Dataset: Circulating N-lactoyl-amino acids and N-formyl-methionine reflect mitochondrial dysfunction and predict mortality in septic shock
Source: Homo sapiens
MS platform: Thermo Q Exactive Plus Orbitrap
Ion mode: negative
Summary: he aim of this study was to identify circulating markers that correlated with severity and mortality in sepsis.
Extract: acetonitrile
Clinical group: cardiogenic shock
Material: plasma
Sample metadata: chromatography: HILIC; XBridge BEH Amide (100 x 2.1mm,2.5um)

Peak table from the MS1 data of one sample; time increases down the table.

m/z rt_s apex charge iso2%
285.125 97 8.2e4 - -
313.239 97 6.9e4 - -
265.075 97 6.6e4 - -
255.114 97 6.2e4 - -
120.046 97 5.8e4 - -
498.290 98 7.9e5 1 -
98.025 98 7.6e5 - -
761.581 98 7.4e5 1 14
496.274 98 7.4e5 1 -
430.296 98 6.4e5 1 -
689.252 98 6.1e5 1 -
389.270 98 5.9e5 1 -
183.049 98 5.5e5 - -
759.566 98 5.4e5 1 -
134.895 98 5.2e5 - -
208.976 98 4.1e5 - -
233.067 98 3.7e5 2 -
173.118 98 2.2e5 - -
211.134 98 1.7e5 - -
216.606 98 1.7e5 2 -
733.551 98 1.7e5 1 -
857.519 98 1.6e5 - -
136.892 98 1.5e5 - -
787.598 98 1.5e5 - -
149.024 98 1.3e5 - -
201.150 98 1.2e5 - -
439.374 98 1.0e5 - -
744.566 98 1.0e5 - -
747.566 98 9.4e4 - -
199.134 98 8.4e4 - -
277.145 98 7.9e4 - -
425.201 98 7.5e4 - -
789.611 98 6.3e4 - -
329.234 98 5.9e4 - -
219.078 98 4.8e4 - -
263.129 99 7.0e5 1 -
159.103 99 5.5e5 1 -
227.202 99 4.7e5 1 -
138.056 99 4.4e5 - -
314.097 99 4.2e5 1 -
211.059 99 2.3e5 - -
85.030 99 2.0e5 - -
493.293 99 1.7e5 - -
869.675 99 1.1e5 1 -
125.036 99 1.0e5 - -
424.198 99 8.7e4 - -
423.240 99 7.1e4 - -
225.186 99 6.9e4 - -
222.114 99 6.5e4 - -
249.008 99 6.2e4 - -
303.136 99 5.7e4 - -
489.261 99 4.7e4 - -
157.051 100 4.1e5 - -
538.352 100 1.3e5 - -
297.125 100 1.1e5 - -
111.009 100 9.9e4 - -
819.554 100 7.5e4 - -
128.072 100 3.9e4 - -
141.092 101 7.1e5 - -
129.092 101 3.4e5 1 -
177.041 101 3.2e5 - -
565.363 101 3.0e5 1 -
626.347 101 2.7e5 1 -
253.135 101 1.2e5 - -
113.036 101 1.2e5 - -
584.358 101 6.0e4 - -
609.331 101 4.7e4 - -
173.046 101 4.0e4 - -
563.347 103 3.7e5 1 -
604.361 103 2.3e5 1 -
568.363 103 2.1e5 1 -
583.338 103 2.0e5 1 68
585.353 103 1.6e5 1 -
605.322 103 1.1e5 - -
549.307 103 8.3e4 - -
526.086 103 8.1e4 - -
510.253 103 7.2e4 - -
385.239 103 6.8e4 - -
387.255 103 6.2e4 - -
366.131 103 4.1e4 - -
650.405 103 3.8e4 - -
524.279 104 6.8e5 1 -
561.332 104 5.1e5 1 -
556.326 104 3.8e5 - -
512.250 104 3.3e5 1 -
581.321 104 3.3e5 1 -
624.389 104 1.9e5 1 -
524.089 104 1.4e5 - -
504.310 104 1.1e5 - -
600.331 104 1.1e5 - -
566.385 104 9.5e4 - -
409.236 104 7.0e4 - -
648.389 104 6.7e4 - -
566.347 104 5.1e4 - -
576.332 104 4.7e4 - -
500.279 105 7.5e5 1 -
480.310 105 5.5e5 1 -
512.269 105 3.6e5 1 -
540.331 105 2.2e5 1 -
328.162 105 1.7e5 2 -
256.629 105 1.1e5 2 -
161.914 105 9.1e4 - -
502.296 105 6.2e4 - -
197.155 105 5.5e4 - -
478.295 106 2.8e5 1 -
552.332 106 2.6e5 1 -
540.367 106 9.6e4 - -
247.003 106 3.6e4 - -
476.279 107 6.4e5 1 -
129.060 107 2.8e5 - -
263.023 107 2.1e5 - -
377.093 107 9.9e4 - -
162.940 107 7.8e4 - -
191.056 107 7.5e4 - -
166.015 107 7.4e4 - -
214.034 107 7.1e4 - -
92.026 107 5.7e4 - -
764.557 107 5.1e4 - -
452.279 109 3.1e5 1 -
153.020 109 1.7e5 - -
526.316 109 8.9e4 - -
142.096 109 6.8e4 - -
886.554 109 5.4e4 - -
431.300 109 3.5e4 - -
129.031 110 6.6e5 1 -
179.058 110 3.4e5 1 -
216.607 110 6.7e4 - -
216.078 110 6.4e4 - -
169.048 110 3.7e4 - -
134.895 111 4.3e5 - -
117.030 111 2.9e5 - -
203.129 111 6.5e4 - -
243.992 111 6.5e4 - -
149.061 111 5.6e4 - -
223.065 111 4.3e4 - -
222.114 111 4.2e4 - -
398.124 111 4.2e4 - -
209.082 111 4.1e4 - -
211.098 111 3.9e4 - -
200.093 111 3.9e4 - -
115.035 111 3.8e4 - -
185.082 111 3.7e4 - -
117.071 111 3.6e4 - -
164.036 112 2.7e5 - -
268.998 112 1.5e5 - -
136.892 112 1.4e5 - -
171.103 112 1.1e5 - -
101.981 112 5.5e4 - -
135.895 112 5.2e4 - -
172.088 112 5.1e4 - -
134.007 112 4.4e4 - -
240.037 112 3.9e4 - -
130.066 113 5.5e5 1 -
133.992 113 3.0e5 - -
113.097 113 1.9e5 - -
179.072 113 9.8e4 - -
174.056 113 9.4e4 - -
249.114 113 8.4e4 - -
164.986 113 7.4e4 - -
133.051 113 7.2e4 - -
114.999 113 4.9e4 - -
119.947 113 4.5e4 - -
213.044 113 4.1e4 - -
331.061 115 2.5e5 1 -
367.038 115 2.3e5 1 38
168.981 115 1.5e5 - -
132.868 115 7.2e4 - -
171.057 115 6.6e4 - -
211.084 115 4.2e4 - -
80.965 115 3.7e4 - -
329.115 115 3.5e4 - -
222.992 116 2.5e5 - -
188.072 116 2.1e5 1 -
199.019 116 9.4e4 - -
94.995 116 7.5e4 - -
213.018 116 7.1e4 - -
175.025 116 5.2e4 - -
283.076 116 4.4e4 - -
162.020 116 3.9e4 - -
134.865 116 3.6e4 - -
83.037 116 3.3e4 - -
215.015 116 3.3e4 - -
160.041 117 8.2e4 - -
227.129 118 1.1e5 - -
223.055 118 8.4e4 - -
151.077 118 4.9e4 - -
298.076 118 4.6e4 - -
155.033 118 4.2e4 - -
95.025 120 2.0e5 - -
242.177 120 1.2e5 - -
127.077 120 1.1e5 - -
197.043 120 1.0e5 - -
252.070 120 1.0e5 - -
456.202 120 8.9e4 1 -
186.077 120 6.0e4 - -
190.051 120 5.9e4 - -
221.067 120 5.6e4 - -
176.072 120 5.3e4 - -
136.991 120 5.3e4 - -
221.039 120 5.0e4 - -
115.082 120 4.7e4 - -
271.094 120 4.5e4 - -
208.062 120 4.5e4 - -
183.066 120 4.0e4 - -
116.973 120 3.3e4 - -
78.919 121 7.1e5 - -
179.035 121 2.7e5 1 -
125.036 121 2.0e5 - -
239.093 121 1.8e5 - -
200.129 121 1.6e5 - -
163.051 121 5.3e4 - -
187.098 121 3.5e4 - -
392.289 122 1.5e5 - -
412.985 122 1.1e5 - -
410.987 122 1.1e5 - -
147.045 122 8.0e4 - -
198.041 122 4.8e4 - -
214.055 122 4.3e4 - -
163.897 123 1.1e5 - -
451.307 123 9.2e4 1 -
165.895 123 8.5e4 - -
331.130 125 1.2e5 - -
885.551 125 7.9e4 - -
121.024 125 4.2e4 - -
138.876 125 3.6e4 - -
136.878 125 3.5e4 - -
415.055 125 3.4e4 - -
189.004 126 1.5e5 - -
487.189 126 1.1e5 - -
161.009 126 5.9e4 - -
176.850 126 5.6e4 - -
118.911 126 5.4e4 - -
182.825 127 7.9e5 - -
391.286 127 5.5e5 - -
180.827 127 4.1e5 - -
184.823 127 4.0e5 - -
115.004 127 3.9e5 - -
337.005 127 3.5e5 1 101
127.040 127 3.0e5 - -
529.181 127 2.7e5 1 84
160.843 127 1.3e5 - -
145.087 127 1.2e5 - -
406.268 127 1.1e5 - -
152.044 127 1.0e5 - -
437.134 127 1.0e5 - -
485.191 127 9.4e4 - -
439.131 127 9.1e4 - -
218.896 127 8.5e4 - -
411.057 127 8.4e4 - -
413.054 127 7.8e4 - -
198.799 127 7.8e4 - -
162.841 127 7.3e4 - -
224.963 127 6.4e4 - -
222.765 127 6.0e4 - -
226.961 127 5.6e4 - -
243.766 127 5.5e4 - -
317.099 127 5.5e4 - -
447.206 127 5.0e4 - -
220.894 127 4.8e4 - -
216.898 127 4.6e4 - -
210.104 127 4.2e4 - -
268.931 127 4.1e4 - -
200.797 127 3.9e4 - -
177.870 127 3.9e4 - -
245.764 127 3.7e4 - -
602.285 127 3.5e4 - -
123.034 127 3.5e4 - -
270.929 127 3.4e4 - -
574.252 128 2.4e5 1 104
179.844 128 1.1e5 - -
181.842 128 1.0e5 - -
120.909 128 5.2e4 - -
158.845 128 5.2e4 - -
604.282 128 4.9e4 - -
196.801 128 4.1e4 - -
562.970 128 3.9e4 - -
504.309 128 3.8e4 - -
598.251 129 7.1e4 - -
136.077 129 6.6e4 - -
305.187 131 5.1e4 - -
169.850 131 4.7e4 - -
602.263 131 3.4e4 - -
434.292 131 3.3e4 - -
100.004 132 4.7e5 1 -
232.976 132 2.7e5 1 -
230.978 132 2.6e5 - -
114.986 132 9.0e4 - -
197.057 132 8.9e4 - -
600.248 132 6.0e4 - -
262.070 132 5.7e4 - -
203.033 132 5.5e4 - -
405.265 133 3.6e5 - -
80.941 133 7.0e4 - -
257.078 133 5.7e4 - -
388.982 133 4.2e4 - -
390.980 133 3.8e4 - -
160.922 133 3.4e4 - -
602.347 134 3.0e5 1 -
510.253 134 7.2e4 - -
524.089 134 7.0e4 - -
224.763 134 5.6e4 - -
273.089 134 5.1e4 - -
295.954 134 4.9e4 - -
120.985 134 4.3e4 - -
526.086 134 4.2e4 - -
297.952 134 4.0e4 - -
343.086 134 3.3e4 - -
254.623 136 7.7e5 2 -
582.378 136 6.2e5 1 9
449.255 136 5.4e5 1 5
111.020 136 3.6e5 - -
565.363 136 1.1e5 1 -
106.044 136 8.9e4 - -
194.138 136 7.1e4 - -
528.216 136 6.9e4 - -
604.363 136 6.3e4 - -
526.218 136 6.2e4 - -
91.056 136 6.0e4 - -
121.034 136 5.9e4 - -
585.332 136 5.7e4 - -
115.015 136 4.5e4 - -
102.010 136 3.8e4 - -
316.019 136 3.6e4 - -
173.072 136 3.3e4 - -
124.040 137 2.8e5 - -
106.041 137 1.8e5 - -
135.045 137 1.0e5 - -
563.348 137 9.9e4 1 -
136.892 137 9.6e4 - -
319.005 137 8.8e4 - -
321.003 137 7.9e4 - -
279.035 137 5.1e4 - -
281.033 137 5.1e4 - -
140.986 137 4.8e4 - -
416.022 137 3.3e4 - -
93.035 138 7.0e5 1 -
580.363 138 6.2e5 1 -
167.083 138 4.6e5 1 -
194.036 138 2.4e5 - -
268.127 138 2.1e5 - -
194.997 138 1.5e5 - -
226.062 138 8.1e4 - -
568.363 138 5.2e4 - -
113.061 138 4.8e4 - -
584.357 138 4.0e4 - -
187.028 138 4.0e4 - -
237.125 138 3.8e4 - -
181.051 139 1.5e5 - -
193.955 139 1.4e5 - -
194.034 139 8.7e4 - -
140.072 139 5.2e4 - -
582.341 139 4.6e4 - -
554.302 139 4.3e4 - -
223.134 139 4.0e4 - -
175.051 139 3.5e4 - -
174.044 140 8.8e4 - -
139.051 140 7.8e4 - -
218.046 140 4.9e4 - -
198.114 140 4.0e4 - -
537.331 142 6.6e5 1 6
199.109 142 6.4e5 1 -
357.208 142 2.7e5 1 -
561.331 142 2.0e5 1 -
259.130 142 1.4e5 - -
239.079 142 1.2e5 - -
530.302 142 1.0e5 1 31
74.025 142 8.7e4 - -
434.132 142 6.9e4 - -
656.273 142 6.5e4 - -
105.038 142 6.3e4 - -
409.236 142 6.0e4 - -
104.026 142 4.3e4 - -
143.046 142 4.2e4 - -
306.074 142 4.1e4 - -
277.053 142 3.5e4 - -
556.326 143 3.1e5 - -
524.278 143 2.7e5 1 -
480.310 143 2.1e5 1 -
540.331 143 1.5e5 1 -
552.331 143 1.2e5 1 -
580.326 143 8.8e4 1 -
235.086 143 8.6e4 - -
275.056 143 8.3e4 - -
641.344 143 6.3e4 - -
669.389 143 5.6e4 - -
689.379 143 5.1e4 - -
431.147 143 4.4e4 - -
152.012 143 4.3e4 - -
245.115 143 3.4e4 - -
500.279 144 3.0e5 1 -
195.043 144 1.1e5 - -
181.054 144 5.1e4 - -
230.023 144 3.8e4 - -
194.065 144 3.5e4 - -
194.055 145 2.4e5 - -
194.054 145 1.8e5 - -
180.013 145 1.3e5 - -
478.295 145 1.2e5 - -
309.055 145 1.1e5 - -
411.082 145 1.0e5 - -
